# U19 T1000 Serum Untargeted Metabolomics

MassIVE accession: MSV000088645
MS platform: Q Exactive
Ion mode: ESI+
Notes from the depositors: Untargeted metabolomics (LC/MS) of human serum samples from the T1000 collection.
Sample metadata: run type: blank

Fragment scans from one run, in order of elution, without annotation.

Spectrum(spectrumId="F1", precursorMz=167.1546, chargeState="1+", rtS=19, peak_mz=[84.960,102.970,120.981,125.987,128.020,143.997,146.030,167.155], rel_int=[100,15,4,5,3,5,2,13])

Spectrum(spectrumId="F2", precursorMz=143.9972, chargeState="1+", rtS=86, peak_mz=[56.965,72.081,84.960,100.112,102.970,114.115,120.981,121.966,125.987], rel_int=[2,4,100,21,14,16,4,4,2])

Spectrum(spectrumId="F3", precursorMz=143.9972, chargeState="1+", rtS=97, peak_mz=[72.081,84.960,100.112,102.970,114.116,120.981,121.966,125.987], rel_int=[4,100,19,14,16,4,4,3])

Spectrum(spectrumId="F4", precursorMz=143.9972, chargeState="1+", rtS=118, peak_mz=[56.965,72.081,84.960,85.076,100.112,102.970,114.115,120.024,120.981,121.966,125.987], rel_int=[2,4,100,2,23,13,18,3,4,5,2])

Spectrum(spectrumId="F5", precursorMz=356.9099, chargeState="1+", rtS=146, peak_mz=[90.977,148.004,180.052,220.935,243.851,245.946,249.283,288.922], rel_int=[100,7,5,44,8,6,6,17])

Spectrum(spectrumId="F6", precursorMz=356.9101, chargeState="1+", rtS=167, peak_mz=[51.025,54.017,69.042,71.075,71.997,90.977,91.891,220.935,269.292,288.922,329.303,333.409,342.040,347.766,349.693], rel_int=[4,4,5,5,4,100,7,62,5,14,6,5,5,5,5])

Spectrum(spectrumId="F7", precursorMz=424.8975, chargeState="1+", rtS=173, peak_mz=[64.978,78.037,80.972,85.924,90.977,178.823,220.935,240.155,254.938,255.288,288.922,333.284], rel_int=[6,5,6,6,100,6,75,7,7,8,32,7])

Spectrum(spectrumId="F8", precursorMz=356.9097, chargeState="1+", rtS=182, peak_mz=[55.891,58.066,80.948,90.977,138.987,150.052,220.935,223.811,258.948,288.922,331.386], rel_int=[4,4,6,100,4,4,56,5,4,25,4])

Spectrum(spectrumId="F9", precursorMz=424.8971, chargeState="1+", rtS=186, peak_mz=[52.059,72.920,72.952,90.977,94.864,107.875,140.143,145.836,161.187,220.935,270.891,288.922,376.311,378.653,392.776], rel_int=[5,6,5,100,7,5,6,5,6,55,7,28,7,9,7])

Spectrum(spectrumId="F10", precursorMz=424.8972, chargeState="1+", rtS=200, peak_mz=[80.948,90.977,112.901,189.851,220.935,220.945,241.846,249.062,288.923], rel_int=[7,100,6,5,64,8,5,6,48])

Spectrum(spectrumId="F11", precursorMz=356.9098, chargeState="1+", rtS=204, peak_mz=[58.066,58.081,90.977,119.965,124.112,212.246,220.935,288.922,306.221], rel_int=[5,3,100,3,3,3,60,21,4])

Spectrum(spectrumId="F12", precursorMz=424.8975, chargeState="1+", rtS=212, peak_mz=[80.948,90.977,91.891,120.131,193.119,220.935,288.922,373.436,377.918], rel_int=[8,100,6,5,5,65,31,6,5])

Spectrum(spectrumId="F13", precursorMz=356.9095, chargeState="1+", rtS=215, peak_mz=[50.949,71.880,90.977,95.976,220.935,245.240,288.922,299.789], rel_int=[2,3,100,3,68,3,29,4])

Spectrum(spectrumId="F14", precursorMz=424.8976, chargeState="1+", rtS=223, peak_mz=[60.950,90.977,95.095,119.994,220.935,230.164,254.037,261.253,288.922,390.034,410.242], rel_int=[4,100,4,4,69,4,4,4,40,5,5])

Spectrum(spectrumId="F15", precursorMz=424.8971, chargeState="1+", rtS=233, peak_mz=[51.034,56.962,58.972,68.950,80.948,86.038,90.977,93.037,98.943,155.011,178.783,220.935,288.923], rel_int=[3,3,4,4,5,3,100,4,4,4,4,70,32])

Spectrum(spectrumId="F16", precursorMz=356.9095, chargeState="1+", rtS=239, peak_mz=[80.948,90.977,109.933,164.972,173.978,185.111,220.935,288.922,354.083], rel_int=[3,100,2,2,3,3,53,17,3])

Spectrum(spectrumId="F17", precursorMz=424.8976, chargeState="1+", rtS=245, peak_mz=[80.948,90.977,140.169,191.886,220.935,288.922,341.741,343.883], rel_int=[3,100,3,3,65,29,4,3])

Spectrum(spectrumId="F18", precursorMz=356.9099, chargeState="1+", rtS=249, peak_mz=[74.054,75.932,80.948,85.002,90.977,124.142,136.082,147.086,158.965,220.935,288.922,315.162], rel_int=[2,2,3,2,100,2,2,2,2,50,25,2])

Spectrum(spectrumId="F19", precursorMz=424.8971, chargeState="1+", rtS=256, peak_mz=[66.055,80.948,90.977,198.996,216.878,220.935,221.938,249.016,280.837,288.922,289.927,380.865,393.350,399.162], rel_int=[3,4,100,4,4,62,4,4,4,31,4,3,3,3])

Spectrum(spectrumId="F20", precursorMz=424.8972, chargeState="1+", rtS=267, peak_mz=[61.980,66.942,78.039,90.977,95.099,119.115,129.147,158.965,220.935,242.118,251.936,259.766,266.288,288.922,296.829,333.654], rel_int=[3,2,3,100,3,3,3,4,56,3,3,3,4,23,3,3])

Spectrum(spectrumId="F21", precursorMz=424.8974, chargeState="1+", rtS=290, peak_mz=[70.002,80.948,89.060,90.977,106.848,117.156,158.964,193.998,206.262,220.935,288.922], rel_int=[2,3,4,100,3,3,3,3,3,52,27])

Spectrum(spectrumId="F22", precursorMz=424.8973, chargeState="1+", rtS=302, peak_mz=[54.992,69.981,73.006,77.056,80.948,81.907,90.977,138.872,146.994,167.954,167.961,191.185,195.123,203.893,220.935,258.796,287.912,288.922,367.907], rel_int=[3,3,3,3,4,3,100,3,4,3,4,3,6,3,54,3,3,30,4])

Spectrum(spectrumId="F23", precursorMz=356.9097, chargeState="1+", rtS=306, peak_mz=[68.911,80.948,81.070,90.977,91.892,137.097,185.885,220.935,283.711,288.922], rel_int=[2,4,2,100,3,3,3,61,3,30])

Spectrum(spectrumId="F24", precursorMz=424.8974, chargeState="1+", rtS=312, peak_mz=[54.975,76.061,80.948,85.865,90.977,91.065,94.902,100.883,100.997,115.061,123.042,130.148,193.916,220.935,244.931,288.922,338.861], rel_int=[2,3,4,3,100,4,3,3,2,3,3,3,3,70,3,38,4])

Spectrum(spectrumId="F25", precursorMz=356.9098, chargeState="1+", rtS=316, peak_mz=[80.948,88.917,90.977,220.935,221.938,288.922,289.926,296.295,310.013], rel_int=[6,2,100,52,3,21,3,3,3])

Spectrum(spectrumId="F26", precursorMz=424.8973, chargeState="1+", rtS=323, peak_mz=[62.914,64.978,66.930,69.033,73.907,81.895,86.879,90.977,91.891,97.056,164.202,181.005,181.123,187.214,220.935,247.845,259.242,288.923,350.778], rel_int=[2,2,2,3,3,3,3,100,6,2,3,3,3,3,55,3,3,33,3])

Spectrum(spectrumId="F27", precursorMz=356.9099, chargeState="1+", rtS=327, peak_mz=[64.978,80.948,90.977,94.924,142.053,165.201,193.886,216.059,220.935,221.939,288.923,336.250], rel_int=[2,4,100,2,2,2,2,2,55,3,23,3])

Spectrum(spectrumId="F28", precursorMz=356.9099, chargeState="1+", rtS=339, peak_mz=[80.948,82.945,90.977,112.900,135.042,138.150,160.915,220.935,227.129,288.923], rel_int=[4,3,100,2,3,2,2,59,3,16])

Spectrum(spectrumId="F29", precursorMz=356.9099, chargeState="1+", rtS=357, peak_mz=[67.917,80.948,82.968,83.095,90.977,124.101,145.047,168.920,218.851,220.935,260.904,288.922,306.269,354.066], rel_int=[3,3,3,3,100,3,4,3,3,54,3,18,3,3])

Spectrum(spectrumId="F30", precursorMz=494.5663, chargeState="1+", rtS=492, peak_mz=[90.977,129.063,188.972,213.926,219.055,270.316,369.699,413.748,428.717,433.492,481.861,494.566], rel_int=[10,7,7,6,7,7,6,6,6,7,6,100])

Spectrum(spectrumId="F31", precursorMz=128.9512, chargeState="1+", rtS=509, peak_mz=[77.999,86.007,87.004,87.055,88.953,96.009,111.969,113.964], rel_int=[15,6,100,2,9,8,4,58])

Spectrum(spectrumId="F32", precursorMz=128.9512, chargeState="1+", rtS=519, peak_mz=[60.045,74.097,77.999,84.045,84.081,86.007,87.004,87.055,88.953,96.009,100.025,105.003,111.969,113.964], rel_int=[2,3,14,5,2,7,100,6,14,7,3,4,5,52])

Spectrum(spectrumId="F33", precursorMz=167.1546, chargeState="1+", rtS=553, peak_mz=[84.960,102.970,120.981,125.987,128.020,143.997,146.030,167.155], rel_int=[100,16,4,6,4,6,3,13])

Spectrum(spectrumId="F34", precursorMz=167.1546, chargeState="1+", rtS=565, peak_mz=[84.960,102.970,120.981,125.987,128.020,143.997,167.155], rel_int=[100,14,3,4,4,5,11])
